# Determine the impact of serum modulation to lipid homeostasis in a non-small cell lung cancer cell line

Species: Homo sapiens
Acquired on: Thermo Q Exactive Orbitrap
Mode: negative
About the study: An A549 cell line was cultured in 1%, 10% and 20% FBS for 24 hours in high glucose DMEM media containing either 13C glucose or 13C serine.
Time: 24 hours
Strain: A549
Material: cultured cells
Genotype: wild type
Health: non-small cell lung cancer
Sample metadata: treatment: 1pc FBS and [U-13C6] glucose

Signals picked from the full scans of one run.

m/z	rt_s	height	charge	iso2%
867.732	1161	1.7e5	-	-
913.646	1161	1.5e5	1	-
879.701	1161	1.3e5	1	45
878.698	1161	1.2e5	-	-
931.636	1161	1.0e5	-	-
885.213	1161	9.6e4	-	-
869.739	1161	8.4e4	-	-
921.674	1161	8.1e4	-	-
910.636	1161	7.6e4	-	-
803.634	1162	2.6e5	1	-
917.660	1162	2.1e5	1	70
916.656	1162	1.5e5	-	-
923.656	1162	1.2e5	-	-
730.158	1162	6.4e4	-	-
849.605	1162	1.4e5	-	-
858.677	1162	1.3e5	-	-
852.616	1162	1.1e5	1	-
860.684	1162	8.1e4	-	-
1121.223	1162	7.8e4	-	-
971.603	1162	5.8e4	-	-
941.182	1162	5.6e4	-	-
787.633	1163	9.3e4	-	-
825.595	1163	2.6e5	1	86
802.582	1163	1.7e5	1	-
617.159	1163	1.5e5	-	-
907.628	1163	1.0e5	-	-
838.567	1163	9.3e4	-	-
909.195	1163	7.8e4	-	-
553.124	1163	7.7e4	-	-
809.179	1163	7.0e4	-	-
1173.747	1163	6.2e4	-	-
802.603	1164	2.1e5	-	-
483.442	1164	1.5e5	-	-
861.687	1164	8.2e4	-	-
831.615	1164	8.0e4	-	-
804.516	1164	7.8e4	-	-
825.193	1164	7.4e4	-	-
507.122	1164	7.0e4	-	-
824.590	1165	1.8e5	-	-
775.664	1165	1.8e5	1	79
